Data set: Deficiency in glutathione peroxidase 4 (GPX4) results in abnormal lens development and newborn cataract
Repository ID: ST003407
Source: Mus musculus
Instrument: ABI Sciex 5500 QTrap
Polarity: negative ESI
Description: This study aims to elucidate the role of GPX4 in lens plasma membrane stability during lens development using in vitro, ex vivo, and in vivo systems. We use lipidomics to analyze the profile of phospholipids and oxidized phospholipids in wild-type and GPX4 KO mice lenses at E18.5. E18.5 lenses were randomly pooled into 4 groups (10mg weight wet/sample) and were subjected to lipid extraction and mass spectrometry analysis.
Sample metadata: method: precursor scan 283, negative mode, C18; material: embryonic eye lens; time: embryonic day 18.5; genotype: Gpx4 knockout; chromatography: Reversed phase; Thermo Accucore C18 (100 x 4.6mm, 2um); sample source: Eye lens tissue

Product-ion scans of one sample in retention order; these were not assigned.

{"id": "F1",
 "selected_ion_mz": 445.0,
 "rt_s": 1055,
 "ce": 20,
 "mz_array": [129.1, 187.1, 207.2, 237.1, 249.0, 261.0, 273.1, 277.1, 279.0, 281.0, 301.0, 311.0, 317.0, 319.0, 321.0, 323.0, 325.0, 337.0, 339.0, 341.0, 343.0, 345.0, 345.3, 346.8, 352.9, 354.9, 356.9, 359.0, 361.0, 365.0, 384.9, 400.9, 405.0, 424.9, 426.9, 444.9],
 "intensity_array": [44, 42, 38, 51, 68, 40, 42, 44, 44, 88, 238, 40, 38, 66, 110, 46, 38, 35, 81, 134, 37, 57, 51, 196, 222, 229, 49, 137, 115, 156, 247, 57, 321, 277, 93, 1000]}

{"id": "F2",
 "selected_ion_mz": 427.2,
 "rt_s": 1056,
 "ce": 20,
 "mz_array": [135.0, 193.0, 201.0, 215.0, 227.1, 234.9, 243.0, 255.1, 275.1, 283.0, 285.0, 301.0, 303.0, 305.0, 307.0, 319.0, 321.0, 323.0, 327.0, 337.0, 338.9, 340.9, 343.0, 346.9, 357.0, 359.0, 362.9, 367.0, 367.1, 379.0, 381.0, 386.9, 407.0, 409.0, 426.9, 427.3],
 "intensity_array": [30, 30, 40, 33, 47, 50, 47, 93, 120, 123, 47, 153, 146, 110, 83, 153, 120, 140, 209, 50, 76, 30, 236, 252, 50, 80, 73, 56, 73, 40, 110, 345, 422, 163, 1000, 66]}

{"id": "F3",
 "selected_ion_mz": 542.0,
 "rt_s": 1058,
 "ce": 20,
 "mz_array": [205.3, 217.0, 243.0, 245.0, 264.9, 302.1, 305.0, 313.0, 325.0, 330.0, 334.0, 337.0, 338.0, 348.1, 352.0, 352.9, 353.9, 362.0, 369.0, 370.0, 378.0, 397.9, 399.0, 401.9, 418.0, 438.0, 439.9, 457.9, 461.9, 477.8, 480.0, 481.9, 501.9, 521.9, 524.0, 542.0],
 "intensity_array": [147, 126, 167, 220, 99, 120, 188, 173, 183, 152, 147, 126, 178, 73, 94, 157, 173, 110, 215, 94, 136, 99, 68, 73, 136, 110, 162, 126, 79, 131, 73, 215, 330, 519, 84, 1000]}

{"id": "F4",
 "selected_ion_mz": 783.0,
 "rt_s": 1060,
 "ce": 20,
 "mz_array": [315.0, 325.0, 343.0, 359.1, 365.0, 379.0, 385.0, 389.4, 400.9, 405.0, 409.0, 414.9, 421.0, 423.0, 450.9, 451.9, 454.9, 462.9, 468.9, 471.0, 472.9, 480.9, 494.9, 534.9, 538.9, 558.9, 561.0, 579.0, 598.9, 605.0, 618.8, 619.0, 658.9, 681.0, 702.9, 782.9],
 "intensity_array": [99, 259, 99, 148, 148, 198, 222, 185, 148, 161, 148, 111, 111, 259, 185, 185, 358, 259, 111, 136, 185, 259, 111, 161, 173, 667, 161, 296, 148, 222, 99, 222, 185, 185, 198, 1000]}

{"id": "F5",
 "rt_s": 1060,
 "mz_array": [406.5, 630.5],
 "intensity_array": [500, 1000]}

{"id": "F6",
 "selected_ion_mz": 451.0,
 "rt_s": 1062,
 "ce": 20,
 "mz_array": [167.1, 193.0, 243.1, 247.0, 267.0, 283.0, 287.1, 295.0, 299.0, 303.0, 305.0, 307.0, 311.1, 318.9, 323.0, 325.0, 326.9, 328.9, 331.0, 336.9, 343.0, 345.0, 346.9, 351.0, 354.9, 362.9, 367.0, 371.0, 380.9, 387.0, 391.0, 410.9, 414.8, 431.0, 432.9, 450.9],
 "intensity_array": [49, 124, 99, 56, 105, 82, 89, 62, 93, 85, 47, 546, 74, 62, 74, 89, 394, 72, 89, 56, 97, 66, 109, 95, 60, 58, 132, 177, 66, 85, 297, 227, 140, 396, 85, 1000]}

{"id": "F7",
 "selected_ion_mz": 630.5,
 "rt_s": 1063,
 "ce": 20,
 "mz_array": [303.0, 313.0, 323.0, 339.1, 343.0, 347.0, 364.0, 366.9, 378.9, 381.0, 387.0, 391.0, 396.9, 398.9, 403.0, 415.0, 426.9, 438.9, 442.8, 446.9, 466.9, 484.9, 486.9, 490.9, 498.8, 506.9, 526.9, 550.9, 591.0, 592.9, 594.7, 610.9, 612.6, 612.8, 630.2, 630.9],
 "intensity_array": [151, 165, 124, 174, 101, 128, 110, 96, 225, 179, 124, 138, 119, 106, 303, 147, 298, 96, 266, 321, 436, 239, 119, 142, 147, 234, 115, 170, 142, 115, 138, 174, 142, 147, 96, 1000]}

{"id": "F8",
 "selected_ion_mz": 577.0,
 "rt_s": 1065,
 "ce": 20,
 "mz_array": [297.0, 301.0, 315.0, 317.0, 321.0, 325.0, 329.0, 333.0, 340.9, 347.1, 353.0, 363.0, 364.9, 367.0, 369.0, 371.1, 373.0, 389.0, 393.0, 395.0, 397.0, 412.9, 429.0, 432.9, 435.1, 452.9, 457.0, 472.9, 476.9, 494.9, 497.0, 517.0, 536.9, 556.9, 558.9, 576.9],
 "intensity_array": [118, 127, 109, 133, 95, 136, 219, 169, 177, 118, 163, 107, 169, 136, 166, 154, 246, 189, 417, 148, 101, 337, 148, 127, 107, 204, 251, 92, 243, 92, 177, 284, 305, 426, 148, 1000]}

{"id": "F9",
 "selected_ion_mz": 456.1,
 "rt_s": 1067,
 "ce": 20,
 "mz_array": [109.0, 117.2, 157.0, 182.1, 199.0, 203.0, 223.0, 248.1, 263.0, 282.0, 283.0, 302.0, 306.1, 310.0, 312.0, 312.1, 322.0, 325.0, 331.9, 332.2, 334.0, 335.9, 352.1, 353.9, 355.1, 355.9, 367.9, 371.9, 376.0, 391.9, 395.9, 410.6, 415.9, 436.0, 437.9, 455.9],
 "intensity_array": [39, 58, 45, 58, 81, 58, 139, 42, 42, 39, 110, 129, 97, 49, 100, 168, 52, 58, 100, 81, 68, 126, 172, 45, 45, 175, 84, 87, 100, 74, 97, 42, 249, 388, 265, 1000]}

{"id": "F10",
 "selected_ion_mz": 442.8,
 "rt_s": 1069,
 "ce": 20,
 "mz_array": [121.0, 144.9, 214.9, 241.1, 259.1, 271.0, 279.0, 293.0, 295.0, 299.0, 301.0, 307.0, 309.2, 311.0, 313.0, 315.0, 317.0, 319.0, 323.0, 329.0, 335.0, 337.0, 339.0, 342.9, 352.8, 353.4, 357.0, 359.0, 363.0, 374.8, 378.9, 382.9, 402.9, 422.9, 424.9, 442.9],
 "intensity_array": [57, 40, 46, 35, 34, 73, 78, 52, 32, 148, 40, 54, 35, 35, 44, 99, 54, 110, 137, 34, 96, 150, 128, 123, 794, 103, 89, 164, 96, 125, 44, 132, 201, 297, 113, 1000]}

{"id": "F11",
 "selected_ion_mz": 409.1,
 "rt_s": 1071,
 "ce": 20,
 "mz_array": [131.1, 147.0, 172.2, 233.0, 235.0, 257.0, 265.0, 276.9, 281.0, 285.0, 294.9, 299.1, 301.0, 303.0, 305.0, 305.6, 307.0, 309.0, 311.0, 312.9, 316.9, 321.0, 323.0, 324.9, 329.0, 337.0, 341.0, 342.9, 345.0, 349.0, 369.0, 371.0, 372.9, 388.9, 390.9, 408.9],
 "intensity_array": [26, 35, 46, 37, 30, 33, 53, 124, 35, 36, 88, 33, 82, 55, 413, 26, 33, 70, 47, 153, 49, 34, 41, 165, 110, 42, 54, 39, 42, 305, 321, 35, 26, 360, 113, 1000]}

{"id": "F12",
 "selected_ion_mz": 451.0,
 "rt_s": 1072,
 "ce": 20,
 "mz_array": [193.0, 199.0, 214.1, 241.0, 267.0, 275.0, 281.0, 297.0, 299.0, 303.0, 307.0, 309.0, 315.2, 316.9, 319.0, 320.9, 323.0, 327.0, 331.0, 336.9, 342.9, 347.0, 351.0, 362.9, 367.0, 371.0, 371.1, 373.0, 390.9, 402.9, 407.0, 411.0, 414.8, 430.9, 432.9, 450.9],
 "intensity_array": [145, 86, 78, 83, 264, 71, 62, 57, 200, 93, 458, 74, 78, 71, 67, 64, 121, 392, 200, 55, 138, 166, 330, 67, 90, 114, 95, 97, 264, 88, 74, 223, 259, 371, 159, 1000]}

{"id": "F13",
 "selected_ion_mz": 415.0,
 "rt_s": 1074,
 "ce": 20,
 "mz_array": [117.0, 177.0, 181.3, 211.0, 221.1, 227.0, 233.0, 247.0, 249.0, 265.0, 266.9, 271.0, 283.0, 287.0, 291.0, 295.1, 299.0, 301.1, 307.0, 311.0, 312.9, 315.0, 318.9, 326.9, 328.9, 331.0, 331.2, 335.0, 350.9, 355.0, 370.9, 374.9, 394.9, 396.8, 397.0, 414.9],
 "intensity_array": [22, 20, 42, 32, 40, 24, 34, 24, 46, 76, 50, 114, 36, 70, 38, 30, 48, 48, 26, 128, 22, 62, 26, 110, 22, 52, 24, 232, 100, 271, 38, 98, 222, 80, 72, 1000]}

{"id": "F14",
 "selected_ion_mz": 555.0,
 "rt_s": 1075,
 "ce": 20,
 "mz_array": [172.2, 299.0, 301.0, 303.2, 307.0, 315.0, 321.0, 325.0, 330.9, 333.0, 335.0, 339.0, 341.0, 347.0, 351.0, 353.0, 354.9, 363.1, 365.0, 367.0, 368.9, 371.0, 390.9, 393.0, 410.9, 414.9, 430.9, 432.9, 455.0, 474.9, 494.9, 514.9, 534.9, 536.9, 554.9, 555.2],
 "intensity_array": [319, 778, 250, 222, 694, 208, 236, 153, 333, 361, 361, 194, 333, 417, 486, 222, 181, 250, 139, 139, 208, 222, 736, 167, 861, 458, 542, 167, 472, 389, 542, 347, 750, 264, 1000, 306]}

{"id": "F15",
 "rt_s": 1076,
 "mz_array": [429.0, 587.4],
 "intensity_array": [1000, 667]}

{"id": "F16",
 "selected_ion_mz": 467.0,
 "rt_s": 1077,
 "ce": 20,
 "mz_array": [113.1, 229.0, 279.0, 299.0, 301.0, 303.0, 315.1, 317.0, 318.9, 323.0, 335.0, 339.1, 341.0, 343.0, 344.9, 347.0, 352.8, 353.1, 358.9, 360.9, 362.9, 365.0, 367.0, 370.9, 379.0, 380.9, 382.9, 386.9, 399.0, 402.9, 406.9, 423.0, 426.9, 446.9, 448.9, 467.0],
 "intensity_array": [58, 49, 65, 166, 78, 360, 175, 101, 58, 464, 127, 68, 351, 218, 58, 127, 52, 97, 136, 120, 110, 71, 247, 438, 75, 84, 156, 130, 71, 140, 305, 94, 140, 247, 68, 1000]}

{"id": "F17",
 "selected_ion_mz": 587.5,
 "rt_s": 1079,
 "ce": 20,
 "mz_array": [287.0, 313.0, 319.0, 320.0, 331.0, 332.3, 333.0, 338.9, 340.0, 348.0, 352.0, 354.0, 359.0, 363.1, 367.9, 377.9, 380.0, 381.9, 384.0, 394.9, 397.6, 402.8, 406.9, 422.9, 423.9, 427.9, 429.0, 442.9, 444.0, 467.8, 480.9, 495.9, 527.0, 546.9, 548.0, 587.9],
 "intensity_array": [135, 180, 191, 135, 124, 382, 146, 247, 157, 371, 191, 427, 180, 169, 169, 202, 202, 202, 303, 180, 180, 315, 214, 393, 180, 494, 169, 157, 281, 169, 303, 157, 202, 146, 236, 1000]}

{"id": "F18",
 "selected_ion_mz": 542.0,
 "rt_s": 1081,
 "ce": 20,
 "mz_array": [172.1, 217.0, 243.0, 245.1, 301.0, 304.0, 306.9, 308.0, 314.0, 320.0, 324.2, 329.1, 337.0, 338.0, 344.0, 351.0, 354.0, 358.0, 360.0, 362.0, 369.1, 375.0, 396.1, 397.9, 400.1, 402.0, 413.8, 418.1, 441.9, 453.9, 461.9, 496.1, 501.9, 505.7, 521.9, 541.9],
 "intensity_array": [110, 100, 255, 135, 190, 180, 160, 255, 90, 230, 90, 115, 165, 170, 100, 145, 170, 180, 125, 100, 295, 125, 135, 270, 105, 100, 100, 120, 145, 175, 200, 105, 160, 190, 205, 1000]}

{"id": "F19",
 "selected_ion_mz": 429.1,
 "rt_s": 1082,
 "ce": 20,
 "mz_array": [113.0, 133.1, 161.0, 171.0, 175.0, 219.0, 241.0, 257.0, 261.1, 278.9, 281.0, 285.0, 287.0, 295.0, 299.0, 301.0, 301.3, 305.0, 307.1, 312.9, 323.0, 325.0, 329.0, 341.0, 345.0, 349.0, 349.6, 361.0, 365.0, 368.9, 381.0, 388.9, 408.9, 411.0, 428.9, 429.4],
 "intensity_array": [38, 51, 38, 95, 55, 42, 85, 57, 66, 40, 59, 85, 59, 40, 44, 44, 95, 252, 125, 59, 38, 110, 110, 138, 97, 91, 40, 44, 66, 339, 72, 131, 375, 40, 1000, 51]}

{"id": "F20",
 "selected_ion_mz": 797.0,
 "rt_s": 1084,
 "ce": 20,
 "mz_array": [305.0, 313.0, 319.0, 335.0, 342.9, 375.0, 418.9, 424.9, 435.0, 440.9, 464.9, 493.0, 500.9, 504.9, 511.0, 525.0, 526.8, 529.0, 532.9, 544.9, 552.9, 554.9, 573.0, 574.8, 584.9, 592.9, 612.9, 632.9, 636.9, 653.0, 656.9, 668.9, 696.8, 756.9, 776.9, 796.9],
 "intensity_array": [159, 172, 191, 191, 287, 166, 198, 191, 223, 236, 223, 166, 255, 191, 178, 204, 268, 166, 178, 198, 274, 172, 497, 172, 280, 395, 255, 369, 185, 350, 312, 178, 439, 268, 255, 1000]}
